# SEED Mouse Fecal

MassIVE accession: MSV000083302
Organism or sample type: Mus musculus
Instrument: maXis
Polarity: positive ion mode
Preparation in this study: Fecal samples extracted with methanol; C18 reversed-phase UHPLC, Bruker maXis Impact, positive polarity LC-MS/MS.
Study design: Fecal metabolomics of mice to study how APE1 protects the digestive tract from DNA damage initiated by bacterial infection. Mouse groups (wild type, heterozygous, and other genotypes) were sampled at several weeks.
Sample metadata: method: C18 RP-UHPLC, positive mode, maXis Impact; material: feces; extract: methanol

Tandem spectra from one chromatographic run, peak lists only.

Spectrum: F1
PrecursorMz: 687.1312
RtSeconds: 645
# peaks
117.091: 2
123.041: 4
137.056: 3
181.084: 2
183.062: 1
186.123: 1
193.083: 1
197.078: 2
209.077: 1
255.119: 3
313.162: 1
313.198: 1
323.145: 1
329.154: 4
351.226: 1
371.238: 1
380.245: 1
389.246: 2
409.264: 3
438.284: 3
447.291: 3
467.306: 2
467.807: 1
496.330: 2
505.336: 2
525.349: 2
525.846: 1
554.367: 1
563.376: 3
621.411: 2
627.568: 1
679.458: 3
685.361: 1
685.434: 3
685.569: 3
687.131: 100

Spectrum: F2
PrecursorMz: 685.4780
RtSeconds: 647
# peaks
117.091: 58
123.041: 100
137.057: 49
175.132: 32
181.084: 44
193.083: 34
195.098: 48
197.078: 39
209.078: 38
223.094: 34
237.109: 60
255.122: 71
295.152: 34
311.142: 37
329.155: 73
351.216: 32
380.245: 53
385.180: 32
389.247: 62
409.265: 75
409.768: 34
438.286: 81
438.786: 53
447.292: 98
467.305: 70
467.808: 37
496.327: 53
505.332: 54
525.348: 52
554.365: 40
563.375: 60
621.414: 67
679.459: 69
680.463: 40
683.344: 38
683.548: 34

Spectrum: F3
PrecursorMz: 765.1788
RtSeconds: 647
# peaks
89.059: 1
99.081: 1
103.075: 1
117.093: 1
123.041: 3
133.086: 3
137.057: 2
157.122: 1
158.092: 1
181.083: 2
183.063: 1
191.131: 1
195.102: 1
197.078: 2
211.092: 1
237.108: 1
253.106: 1
255.119: 2
311.146: 1
381.231: 1
385.180: 2
387.196: 2
389.244: 1
399.199: 1
403.192: 2
409.267: 2
439.280: 1
467.305: 2
468.290: 1
497.318: 1
526.340: 2
555.357: 1
679.451: 1
761.487: 1
763.393: 1
765.178: 100

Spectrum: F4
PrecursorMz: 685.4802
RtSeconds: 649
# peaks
117.090: 42
123.042: 50
175.133: 38
181.082: 47
186.123: 37
195.098: 34
197.077: 39
209.079: 63
211.092: 41
223.093: 31
255.119: 63
311.144: 33
329.155: 34
341.157: 47
342.218: 36
351.223: 45
380.243: 33
389.249: 61
409.262: 54
438.285: 81
438.789: 31
447.292: 100
467.305: 78
467.806: 43
496.329: 62
496.829: 37
505.333: 58
525.349: 50
554.363: 50
563.376: 60
621.416: 80
679.456: 56
680.457: 42
682.440: 34

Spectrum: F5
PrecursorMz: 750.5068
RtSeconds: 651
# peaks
115.075: 2
117.090: 1
123.041: 2
133.086: 2
137.057: 2
179.067: 2
181.082: 2
183.064: 1
195.099: 1
197.077: 2
209.078: 2
211.093: 2
221.114: 1
223.090: 1
237.109: 1
255.120: 2
271.117: 2
329.157: 2
385.182: 1
387.201: 2
388.240: 1
389.251: 2
403.192: 2
409.261: 1
415.186: 1
417.259: 1
443.226: 1
446.282: 2
447.292: 1
467.302: 1
475.301: 2
496.329: 1
504.322: 1
621.417: 1
747.376: 1
750.505: 100

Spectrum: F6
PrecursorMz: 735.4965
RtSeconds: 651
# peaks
117.091: 2
123.042: 3
137.057: 3
181.083: 2
193.083: 2
195.099: 2
197.078: 2
209.076: 2
223.091: 2
237.111: 2
255.119: 3
269.137: 1
281.134: 1
295.151: 2
329.155: 2
341.154: 2
365.192: 2
369.185: 1
389.246: 2
395.253: 2
403.195: 1
415.194: 2
438.286: 2
447.295: 1
453.802: 1
477.306: 1
482.316: 2
505.342: 1
511.336: 2
540.354: 2
651.427: 1
686.799: 2
687.140: 2
687.469: 2
733.356: 1
735.495: 100

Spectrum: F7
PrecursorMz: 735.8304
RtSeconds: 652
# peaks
99.081: 1
117.090: 1
123.042: 4
137.056: 1
181.085: 2
195.098: 1
197.079: 2
209.081: 2
211.092: 1
223.095: 1
251.124: 1
255.118: 1
269.133: 1
271.115: 1
295.154: 1
329.155: 2
345.152: 1
395.249: 1
403.192: 1
409.267: 2
415.192: 1
419.261: 1
424.269: 1
438.289: 1
438.785: 1
447.290: 1
453.290: 2
467.307: 1
482.311: 2
511.335: 1
540.352: 1
563.372: 1
679.455: 1
687.132: 1
733.394: 1
735.829: 100

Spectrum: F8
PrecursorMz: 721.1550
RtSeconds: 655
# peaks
117.091: 2
123.042: 5
137.057: 2
138.063: 1
181.083: 3
193.084: 2
195.099: 3
197.078: 2
209.077: 2
211.094: 2
223.093: 2
237.110: 2
255.122: 3
323.145: 2
329.159: 3
341.154: 2
343.176: 1
385.184: 1
402.255: 1
403.192: 2
409.263: 2
409.765: 1
433.274: 2
438.286: 2
460.299: 3
467.305: 2
518.340: 1
525.348: 1
607.394: 1
679.450: 2
685.432: 1
717.982: 2
718.465: 2
719.220: 2
719.364: 2
721.155: 100

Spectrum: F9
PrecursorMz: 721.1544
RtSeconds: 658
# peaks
117.090: 1
123.041: 3
165.089: 1
179.069: 1
181.084: 1
193.084: 2
195.099: 2
197.078: 1
209.079: 2
211.092: 2
237.108: 2
253.107: 1
255.119: 2
295.152: 1
325.160: 1
329.157: 2
341.158: 2
387.199: 2
402.257: 1
403.192: 2
415.196: 1
433.272: 1
438.286: 1
447.290: 2
491.314: 1
495.264: 2
505.330: 2
518.341: 1
525.342: 1
551.326: 1
607.388: 2
663.449: 2
665.443: 2
685.435: 12
717.980: 1
721.154: 100

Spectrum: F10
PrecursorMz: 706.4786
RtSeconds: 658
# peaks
117.090: 2
123.043: 3
137.058: 3
181.084: 3
193.083: 1
195.099: 2
197.078: 4
209.077: 2
211.093: 2
251.123: 1
255.120: 3
267.118: 1
295.152: 1
311.147: 1
313.195: 1
325.164: 2
329.154: 3
341.158: 1
385.182: 2
387.199: 1
389.248: 2
401.181: 2
409.260: 2
438.284: 3
438.787: 2
447.289: 2
467.311: 2
467.812: 1
496.325: 2
505.334: 3
525.347: 2
563.375: 1
621.417: 2
622.413: 1
679.461: 3
706.479: 100

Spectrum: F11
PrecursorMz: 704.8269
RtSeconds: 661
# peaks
123.042: 100
137.057: 41
175.132: 67
181.082: 78
183.063: 40
193.083: 37
197.078: 76
209.078: 39
237.111: 43
255.121: 45
311.144: 35
329.157: 76
341.156: 48
351.221: 39
380.245: 92
380.746: 41
385.188: 40
387.197: 44
389.249: 83
401.180: 36
403.195: 53
409.263: 74
438.286: 99
438.785: 48
447.295: 77
467.306: 88
467.808: 56
496.326: 63
496.830: 41
505.331: 55
525.352: 49
525.849: 37
554.369: 36
563.375: 46
621.414: 70
679.458: 91

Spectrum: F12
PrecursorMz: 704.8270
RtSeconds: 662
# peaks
117.091: 32
123.042: 81
137.056: 82
181.083: 51
195.099: 36
197.078: 56
209.077: 44
255.118: 68
271.114: 33
295.151: 35
313.198: 45
325.161: 35
329.157: 95
341.159: 40
351.223: 38
371.240: 44
380.243: 68
385.181: 40
389.250: 65
399.197: 45
403.192: 33
409.264: 82
438.286: 99
438.791: 39
447.293: 82
467.307: 98
467.811: 51
496.325: 100
496.832: 40
505.334: 64
525.348: 67
563.373: 45
583.388: 38
621.417: 51
679.455: 48

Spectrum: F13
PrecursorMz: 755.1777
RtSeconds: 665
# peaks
117.092: 2
123.043: 4
137.057: 2
175.132: 1
181.081: 2
183.066: 1
193.083: 1
195.098: 2
197.078: 3
209.076: 2
211.094: 2
221.117: 1
237.110: 2
253.108: 1
255.122: 3
267.121: 1
271.112: 1
279.120: 1
285.127: 1
293.170: 1
295.151: 1
311.149: 1
323.148: 2
329.156: 1
467.301: 2
482.309: 1
496.325: 1
505.328: 1
511.333: 2
525.341: 2
706.144: 1
706.478: 2
706.812: 2
709.478: 1
753.378: 1
755.176: 100

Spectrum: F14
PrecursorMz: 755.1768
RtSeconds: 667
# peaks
117.091: 2
123.041: 3
137.056: 3
157.123: 1
175.131: 1
179.068: 1
181.082: 3
193.085: 1
195.098: 2
197.079: 2
209.080: 2
211.092: 2
223.095: 2
235.129: 1
237.109: 2
251.123: 1
253.104: 1
255.121: 3
267.122: 1
269.134: 1
271.113: 1
285.128: 1
295.146: 1
325.161: 1
329.158: 3
379.170: 1
385.180: 1
409.262: 1
424.279: 1
431.266: 1
453.289: 1
482.311: 1
540.352: 2
737.509: 1
753.379: 1
755.177: 100

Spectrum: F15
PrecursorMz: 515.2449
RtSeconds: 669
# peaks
123.042: 100
137.058: 47
164.080: 17
177.089: 13
179.068: 27
179.104: 13
181.083: 44
183.062: 20
193.084: 39
195.099: 42
197.078: 61
207.098: 12
209.078: 35
211.092: 14
221.114: 15
223.091: 24
225.075: 12
235.131: 12
237.110: 31
239.089: 16
251.127: 18
253.102: 19
255.118: 36
256.264: 14
265.103: 13
267.120: 21
271.112: 12
283.114: 14
283.265: 18
309.167: 16
311.146: 20
313.160: 12
325.161: 22
329.157: 17
512.499: 13
513.265: 36

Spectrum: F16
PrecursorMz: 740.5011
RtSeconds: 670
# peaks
117.090: 2
123.042: 6
137.060: 2
177.088: 1
179.068: 2
181.085: 3
193.082: 2
195.098: 3
197.078: 5
209.077: 2
211.093: 2
223.095: 2
251.124: 2
253.106: 2
255.118: 3
269.134: 1
295.154: 2
311.144: 2
321.163: 1
325.161: 1
329.156: 4
337.166: 1
353.192: 2
367.170: 2
369.186: 2
381.190: 3
385.187: 2
399.197: 2
403.195: 2
419.188: 2
431.276: 2
438.288: 1
447.290: 3
467.811: 1
489.315: 2
740.502: 100

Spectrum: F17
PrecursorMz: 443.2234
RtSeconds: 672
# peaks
121.062: 19
123.042: 100
124.046: 12
137.057: 31
138.067: 14
139.073: 15
155.069: 11
165.052: 19
177.088: 30
179.069: 21
179.103: 19
181.082: 45
183.062: 30
193.083: 20
195.099: 19
197.076: 32
209.077: 35
211.094: 14
221.115: 17
223.094: 32
235.131: 26
237.111: 49
237.146: 27
238.112: 9
251.122: 18
255.119: 48
271.113: 11
283.115: 10
295.151: 25
311.144: 32
313.163: 14
369.184: 10
411.165: 10
441.205: 18
441.236: 14
443.227: 20

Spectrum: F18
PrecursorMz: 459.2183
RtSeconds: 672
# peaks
121.063: 11
123.041: 100
123.080: 11
137.056: 34
163.072: 10
177.090: 13
179.066: 22
179.103: 16
181.083: 49
183.064: 36
193.083: 33
195.098: 15
197.079: 37
209.078: 19
211.093: 23
223.097: 9
235.130: 12
237.110: 20
237.147: 14
249.108: 12
251.123: 17
253.104: 13
253.141: 16
255.119: 65
267.120: 10
269.135: 29
309.167: 11
325.160: 11
329.158: 21
369.185: 10
385.180: 9
403.288: 9
457.204: 14
457.240: 16
457.336: 17
459.216: 25

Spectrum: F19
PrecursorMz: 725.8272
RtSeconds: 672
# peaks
117.091: 2
123.042: 3
137.056: 2
175.133: 1
179.068: 1
181.085: 2
191.070: 1
193.085: 1
197.079: 2
209.077: 2
223.094: 1
237.109: 2
251.125: 1
255.123: 2
329.154: 3
351.222: 1
369.190: 2
380.244: 1
385.183: 1
389.249: 1
409.263: 2
409.766: 1
438.288: 4
438.786: 1
447.292: 2
467.306: 2
467.807: 2
496.325: 2
505.332: 1
525.350: 2
525.850: 2
621.415: 2
685.435: 8
686.441: 3
722.217: 1
725.827: 100

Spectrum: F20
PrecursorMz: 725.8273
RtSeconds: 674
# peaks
117.090: 1
123.042: 3
137.059: 2
181.084: 2
186.125: 1
195.099: 1
197.079: 2
209.079: 1
255.121: 1
295.152: 1
329.158: 1
351.223: 1
369.187: 1
380.242: 1
389.249: 1
409.266: 3
409.768: 1
438.287: 2
438.788: 1
447.290: 2
448.296: 1
467.304: 3
467.813: 1
496.327: 2
496.831: 1
505.328: 2
525.349: 2
525.850: 2
554.372: 1
554.874: 1
563.376: 1
621.417: 2
679.458: 2
685.432: 5
686.438: 2
725.826: 100

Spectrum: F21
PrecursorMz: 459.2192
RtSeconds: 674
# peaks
121.062: 20
123.042: 100
124.045: 11
137.058: 45
138.067: 17
165.053: 16
165.087: 10
177.088: 28
179.068: 24
181.083: 31
183.063: 46
193.083: 29
195.099: 29
197.079: 62
209.079: 24
211.096: 10
223.093: 17
235.129: 13
237.110: 34
251.125: 20
253.107: 17
255.120: 86
256.122: 12
267.118: 21
269.133: 33
279.119: 11
295.151: 17
311.139: 10
325.155: 12
329.155: 18
403.283: 18
403.322: 10
457.207: 12
457.239: 28
457.296: 18
457.350: 23

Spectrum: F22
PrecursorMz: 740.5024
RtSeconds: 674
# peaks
123.041: 5
137.059: 4
153.051: 1
179.073: 2
181.084: 3
193.083: 2
195.099: 4
197.079: 2
209.079: 2
211.093: 2
221.112: 1
223.092: 2
237.111: 3
251.124: 2
255.120: 5
267.121: 2
295.150: 2
309.131: 2
311.150: 2
313.158: 1
325.159: 2
329.156: 2
341.156: 2
385.182: 2
397.188: 2
403.192: 2
415.190: 2
419.185: 1
427.224: 2
443.218: 1
460.296: 1
679.453: 1
737.476: 2
737.599: 1
738.356: 2
740.503: 100

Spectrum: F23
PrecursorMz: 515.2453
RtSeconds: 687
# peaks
121.061: 15
123.042: 100
124.046: 12
137.058: 57
165.052: 20
177.088: 18
179.066: 14
179.103: 12
181.084: 47
183.064: 20
193.082: 22
195.099: 30
197.079: 44
209.077: 27
211.096: 19
221.115: 16
223.094: 15
235.131: 22
237.110: 33
239.124: 14
251.088: 14
251.126: 20
253.104: 22
253.141: 15
255.119: 34
256.262: 15
267.120: 24
269.135: 20
271.113: 13
283.261: 19
295.150: 21
309.165: 16
311.145: 22
381.187: 12
512.502: 21
513.265: 19

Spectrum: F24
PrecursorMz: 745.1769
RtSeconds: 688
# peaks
123.042: 5
137.057: 2
181.085: 2
183.062: 1
195.101: 2
197.079: 3
209.080: 3
221.115: 1
237.111: 2
253.102: 2
255.120: 2
311.144: 2
329.158: 2
341.156: 1
369.187: 2
380.245: 2
385.184: 2
387.198: 2
399.201: 1
409.262: 2
438.290: 2
438.788: 1
443.225: 2
447.294: 1
467.310: 2
467.813: 1
496.329: 2
525.348: 2
525.854: 1
554.368: 1
621.414: 2
679.457: 2
737.509: 2
741.670: 1
743.412: 1
745.175: 100

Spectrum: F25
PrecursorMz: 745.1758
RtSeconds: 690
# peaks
123.042: 3
137.057: 1
181.083: 1
183.063: 1
186.122: 2
197.079: 2
209.078: 2
211.095: 1
255.118: 1
295.154: 1
311.147: 1
329.154: 2
380.244: 1
381.189: 1
385.183: 2
387.201: 2
389.254: 2
409.267: 2
409.768: 1
425.213: 1
438.286: 3
443.222: 1
447.295: 2
467.311: 2
496.329: 2
496.831: 1
505.335: 2
525.350: 2
554.370: 1
563.374: 2
621.415: 1
679.453: 1
737.503: 1
742.684: 1
743.369: 1
745.175: 100

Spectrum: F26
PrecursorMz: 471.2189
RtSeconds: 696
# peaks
121.064: 36
123.042: 100
123.081: 11
137.058: 30
139.071: 14
165.052: 22
165.087: 19
179.065: 14
179.102: 11
181.083: 40
183.064: 17
191.069: 13
193.083: 31
195.102: 14
197.078: 47
207.098: 24
209.080: 78
210.081: 15
223.094: 42
238.114: 12
239.085: 13
251.126: 13
253.105: 11
253.137: 14
255.119: 18
265.102: 11
265.139: 13
267.122: 23
271.112: 12
281.135: 25
311.145: 12
325.161: 16
341.158: 21
469.241: 26
469.273: 17
471.214: 12

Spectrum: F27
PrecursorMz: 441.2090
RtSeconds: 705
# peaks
121.061: 27
123.042: 100
124.046: 12
137.058: 32
163.073: 21
164.080: 11
177.089: 23
179.068: 28
179.104: 23
181.084: 49
183.061: 20
193.083: 25
195.099: 31
197.078: 37
209.079: 52
211.094: 18
221.117: 20
223.095: 32
235.129: 36
237.109: 48
237.145: 18
239.124: 10
251.089: 15
251.125: 29
253.103: 19
255.120: 44
267.116: 21
279.120: 10
295.151: 26
307.152: 13
309.129: 17
311.144: 16
351.177: 11
369.189: 12
439.231: 27
441.209: 20

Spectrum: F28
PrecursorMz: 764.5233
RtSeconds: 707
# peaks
123.042: 3
179.067: 1
181.083: 2
195.099: 2
197.078: 2
209.080: 2
211.090: 1
237.109: 1
251.130: 1
253.105: 1
255.121: 3
267.123: 1
271.114: 2
295.151: 1
329.157: 2
380.240: 2
383.203: 1
385.183: 1
387.201: 2
399.203: 1
403.196: 2
409.265: 3
438.287: 2
438.787: 1
443.227: 1
447.294: 2
459.217: 1
467.309: 2
467.812: 2
496.326: 2
496.831: 1
525.346: 1
554.368: 2
583.395: 1
621.415: 1
764.522: 100

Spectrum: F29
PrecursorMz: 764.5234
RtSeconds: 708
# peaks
117.091: 2
123.042: 3
137.058: 1
175.132: 1
181.085: 1
193.084: 2
195.099: 1
197.079: 2
209.079: 2
211.093: 1
235.129: 1
237.113: 1
253.106: 1
255.121: 2
271.115: 1
313.163: 1
329.158: 2
380.244: 2
380.751: 1
387.195: 2
389.254: 2
403.193: 2
409.269: 2
409.765: 1
447.285: 1
467.308: 1
467.806: 2
496.329: 2
505.334: 1
525.349: 2
525.848: 1
554.373: 2
679.463: 1
737.497: 2
761.394: 1
764.523: 100

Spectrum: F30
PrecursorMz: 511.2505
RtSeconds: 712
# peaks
121.063: 25
123.041: 100
137.057: 30
163.072: 16
179.068: 24
179.103: 19
181.084: 43
193.084: 34
195.099: 31
197.079: 35
209.079: 46
211.096: 21
221.116: 25
223.094: 20
235.094: 16
235.131: 16
237.110: 34
239.125: 14
249.106: 17
251.089: 14
251.123: 34
253.104: 17
253.139: 16
256.264: 28
263.160: 14
265.106: 19
267.120: 48
279.120: 16
283.265: 25
295.152: 21
307.151: 15
321.167: 16
325.161: 17
381.190: 16
509.234: 25
511.250: 21

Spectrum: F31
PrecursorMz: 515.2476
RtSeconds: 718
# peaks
121.062: 13
123.042: 100
137.058: 31
139.072: 13
165.051: 19
177.089: 13
179.067: 19
179.105: 12
181.083: 38
183.064: 28
193.084: 24
195.099: 32
197.077: 37
209.079: 38
211.093: 14
221.115: 18
223.095: 12
235.133: 11
237.109: 29
239.125: 15
251.126: 30
253.105: 14
253.143: 12
255.121: 52
256.265: 16
267.120: 39
269.134: 17
279.158: 11
283.263: 16
293.134: 11
295.153: 15
307.150: 13
325.161: 16
512.499: 15
513.265: 19
515.255: 12

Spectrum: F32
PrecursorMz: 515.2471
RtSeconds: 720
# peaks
121.061: 15
123.042: 100
124.045: 13
137.057: 48
138.065: 13
177.090: 18
179.066: 19
181.084: 58
183.061: 14
193.084: 15
195.099: 39
197.079: 38
209.079: 35
211.095: 29
223.093: 25
235.133: 15
237.111: 43
251.124: 36
253.105: 20
253.142: 15
255.121: 51
256.263: 29
267.121: 38
269.135: 21
271.114: 13
283.119: 13
283.263: 22
295.149: 16
309.167: 20
311.150: 20
313.164: 16
325.168: 23
329.155: 17
369.191: 13
512.500: 15
513.266: 30

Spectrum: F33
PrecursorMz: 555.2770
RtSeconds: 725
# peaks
121.062: 24
123.042: 100
137.058: 48
138.064: 24
153.053: 19
164.078: 17
177.089: 37
179.070: 36
181.083: 54
193.084: 50
195.099: 45
197.079: 44
207.100: 19
209.080: 36
221.117: 20
223.093: 21
235.134: 23
237.109: 58
251.126: 40
253.104: 24
253.138: 25
255.121: 27
267.121: 28
269.137: 17
279.121: 22
293.135: 21
293.172: 24
295.151: 25
307.152: 24
311.149: 21
313.163: 23
551.638: 28
552.634: 48
553.263: 33
553.300: 34
555.283: 24

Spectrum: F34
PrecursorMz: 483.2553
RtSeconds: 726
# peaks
121.063: 21
123.042: 100
137.057: 34
163.072: 20
164.081: 33
165.053: 21
165.092: 20
177.090: 29
179.068: 31
179.105: 23
181.084: 61
183.063: 29
193.082: 38
195.100: 41
197.079: 44
209.079: 42
221.114: 28
223.095: 35
235.128: 21
237.110: 92
251.126: 28
253.110: 24
253.141: 22
255.121: 39
267.120: 25
291.156: 22
293.136: 27
293.174: 28
295.151: 50
309.129: 19
311.143: 19
335.186: 19
351.180: 30
353.192: 26
481.255: 36
483.257: 31
